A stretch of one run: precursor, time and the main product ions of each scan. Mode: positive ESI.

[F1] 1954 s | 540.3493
538.8285/54 538.5231/1000 538.3743/476 537.8458/81 537.3848/552 525.2870/54 524.5493/41 515.3962/52 513.3068/69 507.3596/59 498.3419/45 497.3947/63 495.8338/63 487.2114/49 486.1792/42 484.1932/122 481.2894/88 475.3754/41 465.3269/54 441.8175/44 359.2452/44 356.3205/63 333.2971/64 332.2783/84 323.2242/55 313.1524/41 289.1334/69 105.0696/48

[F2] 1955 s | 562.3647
562.3731/1000 560.4898/186 559.7881/15 559.4369/81 547.3306/14 537.3511/22 533.3730/22 531.4719/14 531.3342/12 530.4203/17 529.4218/65 528.3348/16 527.3416/15 519.3431/17 515.3142/17 513.4077/11 506.2607/14 501.3574/14 498.3994/15 487.3899/12 485.3506/26 391.1988/13 382.2834/14 381.2969/72 299.2650/14 293.2381/79 118.0597/11 102.1266/22

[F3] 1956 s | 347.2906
347.2893/1000 345.2212/8 272.1678/5 174.1462/6 124.0707/8 118.0630/8 105.0646/6 95.0836/5

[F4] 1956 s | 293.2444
291.1870/1000 284.7984/182 281.7790/239 279.1088/227 278.0922/250 264.1698/534 263.2076/466 261.2363/375 260.8871/125 190.9238/432 165.1219/375 156.1439/489 149.0663/443 145.1056/171 129.0379/455 121.0895/341 121.0234/693 118.9370/466 97.0596/443

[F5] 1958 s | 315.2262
313.6683/237 313.3468/598 313.2130/1000 313.1065/407 312.3520/93 312.1642/248 300.1835/222 299.1714/129 298.2262/211 286.1552/149 285.2776/309 285.1546/227 284.1856/196 283.1049/191 276.7540/108 274.1768/186 273.2711/98 272.1435/227 267.1010/170 260.1362/217 259.1422/155 257.2051/124 256.1888/165 237.1474/258 226.0274/88 133.0935/211 111.1145/191 105.0792/299

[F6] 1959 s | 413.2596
411.3530/45 302.1417/153 301.1403/1000

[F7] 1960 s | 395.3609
393.2128/783 345.2307/87 299.2666/116 289.2961/130 275.2705/165 159.1152/171 151.0305/127 150.0265/231 149.0264/269 146.1112/84 145.1013/209 143.0859/129 133.0973/279 131.0840/371 130.0787/98 129.0709/96 121.0986/105 121.0309/89 119.0827/282 117.0665/400 111.1151/123 109.1023/241 107.0858/311 105.0684/1000 97.0975/178 95.0824/284 93.0651/150 91.0487/290

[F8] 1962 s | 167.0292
155.0198/245 139.0013/490 136.0758/469 120.9467/1000 120.0738/418 119.0121/408 116.0454/122 106.0849/918 104.0611/347 101.0048/357 97.0446/479 90.8734/418

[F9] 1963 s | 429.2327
427.3188/1000 427.1921/292 426.3972/102 417.2690/100 416.2873/99 415.2927/271 414.3099/388 413.3584/366 413.2761/348 412.3009/96 411.3885/194 409.3495/80 400.2912/156 397.2840/158 395.3639/220 393.3474/133 359.3005/207 351.2272/85 350.2950/398 345.2227/139 334.2606/80 327.2203/94 324.3297/85 313.0961/104 154.0604/82 123.1118/85 109.0965/317 105.0646/141

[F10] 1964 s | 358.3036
358.3044/1000 356.2576/22 356.1180/9 349.2376/16 348.2578/27 347.2694/49 346.2213/22 345.2374/28 331.1413/18 330.2188/8 329.2441/19 328.2203/50 327.1930/10 321.1252/11 313.1111/24 311.2553/14 310.2098/20 309.8586/8 302.1970/14 299.1834/35 299.0835/10 295.1176/20 293.1981/9 288.2108/14 286.1483/9 264.1701/11 120.0763/9 107.0963/8

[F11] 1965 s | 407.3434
407.3463/1000 405.3088/195 381.2527/12 378.2243/18 376.2950/21 375.2917/28 374.2434/10 363.2688/20 359.2135/60 349.1781/11 333.1711/16 331.2220/26 330.1826/23 329.1769/39 328.3166/12 328.2133/18 327.2246/29 323.1867/11 322.2519/10 321.2183/15 317.1607/29 305.2899/11 303.1457/26 296.2266/24 288.1344/33 111.1165/20 107.0913/19 95.0797/16

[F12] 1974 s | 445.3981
445.3969/1000 443.3479/285 442.9065/8 442.3464/26 433.1880/16 430.3627/18 430.2251/8 429.3665/28 419.2332/12 417.2260/9 415.3160/7 415.1797/9 413.2940/9 412.3151/7 411.3601/39 401.2386/33 393.3499/18 387.2767/7 383.3659/6 365.3293/7 359.2540/20 341.2292/20 323.2220/11 119.0889/8 109.0980/8 107.0870/7 105.0657/9 91.0491/10

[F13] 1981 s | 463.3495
463.3535/1000 461.4218/303 460.3813/10 432.3532/13 431.3737/9 429.3475/13 428.3674/11 427.3502/16 420.2709/13 413.3731/76 409.3429/11 405.3115/15 403.3058/32 401.2751/11 395.3702/36 394.2895/9 393.2859/49 387.3325/22 386.3365/62 385.2797/11 362.2942/11 329.1578/17 301.2523/10 301.1342/23 123.1163/12 109.0988/19 105.0726/25 95.0819/9

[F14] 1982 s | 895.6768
887.9250/426 882.2352/458 881.9383/516 880.0718/447 877.5734/431 866.5782/495 865.7865/660 865.5647/580 865.3154/1000 865.1225/644 853.5651/931 847.0188/526 839.6407/372 831.5136/383 830.5626/521 829.0467/670 823.5451/362 796.1661/415 796.0155/495 631.4292/505 564.8118/447 529.4674/378 485.3553/383 457.3833/479 451.3311/559 438.3171/819 423.2964/548 391.1998/441

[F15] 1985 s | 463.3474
463.3524/1000 461.4131/94 460.7615/6 460.3980/6 446.3604/8 445.3639/8 433.3059/7 431.2896/7 427.3339/7 417.3015/6 413.3748/10 405.3192/5 404.3081/8 403.3031/8 395.3279/10 394.2933/7 393.3089/13 388.2941/5 387.3552/9 386.3353/53 383.3161/5 329.2328/9 308.2361/5 117.0570/5 107.0810/6 93.0620/16

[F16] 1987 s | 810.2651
810.2579/886 796.4963/293 796.2859/438 796.0347/743 795.7777/1000 795.5201/338 791.1331/182 789.8445/190 789.4952/289 789.1876/225 779.5246/284 778.4935/359 778.2588/191 778.0063/479 777.7523/191 777.5258/226 459.4156/250 457.3916/229 454.3259/262 442.2973/226 441.2965/334 423.3270/382 395.3080/458 394.2998/306 393.2959/972 379.3109/211 147.1023/232 103.0737/559

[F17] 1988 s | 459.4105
459.4148/1000 457.3947/154 445.3226/9 427.3101/10

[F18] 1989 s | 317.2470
315.1545/1000 313.8942/148 310.9930/244 307.9495/222 304.2166/278 303.2180/210 303.0961/165 301.1601/455 300.1645/256 288.1796/256 285.0858/153 278.1778/188 276.0792/199 272.1500/250 271.1322/210 271.0588/244 262.1562/205 254.9342/244 249.1433/142 170.9984/176 137.1324/318 131.0912/222 119.0808/244 116.0554/222 115.0458/256 109.1124/239 108.0372/233 91.0440/301

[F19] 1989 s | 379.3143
379.3148/1000 377.2923/56 363.3204/10 363.1622/7 353.2375/35 350.2661/8 348.9780/8 348.2418/8 345.2338/11 335.2246/13 333.0853/8 303.2831/8 302.1438/27 301.1384/169 299.2283/9 291.1801/8 267.2222/11 239.9005/8 217.8742/8 185.1158/7 142.0603/9 126.0376/32 124.0713/12 120.0399/13 109.0977/7 109.0202/10 102.1267/7 95.0823/7

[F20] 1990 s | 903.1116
883.9027/405 883.6067/332 883.2662/532 882.9267/482 882.5768/631 881.6111/296 873.5870/645 873.1010/455 872.7952/319 872.5748/864 859.2011/309 838.6357/246 821.0795/233 471.2831/804 469.3706/292 467.3431/269 459.4245/1000 457.4173/246 447.2729/312 445.3658/252 421.3293/282 419.8879/256 393.2793/216 307.1356/266 304.2047/226 269.8234/239 147.1019/246 103.0676/668

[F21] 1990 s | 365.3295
365.3344/1000 363.2758/74 362.8024/11 353.2249/12 350.3139/12 349.6927/11 341.2375/14 339.2207/14 327.7005/13 321.1265/57 316.1964/16 307.2191/15 307.1122/12 306.2181/21 297.1617/12 279.0205/13 265.0801/14 264.1614/12 251.0882/13 183.1051/12 170.9915/15 134.1065/11 130.0617/21 125.0694/13 124.0706/21 118.9975/23 111.0188/12 100.9946/19

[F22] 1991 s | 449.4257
449.4288/1000 447.3786/192 446.4026/13 432.3049/20 431.2954/13 430.3645/21 421.2874/10 419.3111/38 418.3330/19 417.3266/17 415.3558/25 413.3463/19 411.3270/12 401.2366/22 392.4028/10 391.2966/44 381.2895/15 380.3088/10 361.2580/10 359.2481/10 331.2150/11 315.2140/10 305.2001/9 301.1379/11 283.1583/10 135.1173/9 109.1015/20 107.0842/11

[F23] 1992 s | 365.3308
365.3337/1000 363.4457/15 363.2910/63 353.1135/16 346.1613/12 339.2124/17 336.9247/15 335.1503/12 331.2537/11 321.1122/75 320.3243/12 317.1255/14 306.8973/12 304.1712/11 290.1687/12 281.2079/13 277.0930/15 260.1369/12 244.9902/14 171.0944/12 137.0092/11 125.0777/11 119.0812/13 109.0982/26 107.0773/11 105.0629/12 100.9920/11 90.9727/15

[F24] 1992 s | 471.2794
469.3651/1000 468.4043/24 437.3155/22 393.2920/83

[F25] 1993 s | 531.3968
529.4485/1000 529.1543/23 528.4261/46 515.3989/26 514.4297/51 501.3691/23 500.3745/41 499.3765/215 483.3421/30 468.3829/20 467.3453/102 465.3366/22 461.3789/24

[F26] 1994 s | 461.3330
459.4139/1000 427.3046/28

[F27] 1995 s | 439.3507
439.3550/1000 437.3123/74 436.3996/6 423.3654/11 421.3321/7 405.3533/7 379.3022/6 359.2477/6 315.1480/14 149.1133/13 145.1031/12 135.0820/13 133.0999/11 131.0880/6 125.0933/5 123.1110/13 121.0944/18 119.0828/25 111.0739/8 110.1011/8 109.0968/35 108.0873/9 107.0809/25 106.0704/6 105.0674/22 95.0794/29 93.0637/7 91.0486/6

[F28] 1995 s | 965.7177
965.7169/1000 962.8572/21 961.4901/22 951.9280/34 946.6342/28 946.3032/48 945.9754/58 945.5892/38 944.6321/43 934.8292/22 934.6094/31 933.1280/25 932.6351/26 932.1479/37 922.5856/45 921.8013/20 910.5801/21 903.1135/37 902.6319/34 902.0969/27 901.5620/27 769.4611/20 529.4500/54 461.2605/27 441.2774/22 423.3067/22 411.2235/19 103.0726/49

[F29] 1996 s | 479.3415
477.3582/902 476.4210/160 463.3393/170 462.3472/197 461.3362/1000 449.3115/146 447.3603/176 447.1523/101 446.3540/103 445.3026/151 437.3401/102 420.3015/84 419.4438/120 419.2523/159 415.3547/89 413.2675/90 409.3270/229 403.2993/144 401.2491/626 399.3083/85 398.3440/99 387.1548/97 377.2904/89 365.1487/99 341.2350/213 109.1028/117 105.0650/98 91.0463/103

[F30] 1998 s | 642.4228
642.4255/1000 640.6331/25 640.4330/81 640.1121/10 639.9589/21 639.7008/9 639.4291/39 631.9064/10 631.4247/11 622.6145/8 620.4301/7 608.5027/28 607.4911/28 569.3530/7 431.3177/7 382.2681/7 377.2196/8 364.2416/7 360.2480/19 359.2438/58 345.2393/7 342.2367/48 341.2365/128 334.3095/7 325.2324/9 324.2318/15 323.2230/54 103.0668/9

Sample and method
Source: Streptomyces
Instrument: GCT
Material: bacterial culture isolated from marine sponge
Setting: marine sponge-associated
Project: Streptomyces from around Sabang island
Tags: Marine Bacteria, Streptomyces
MassIVE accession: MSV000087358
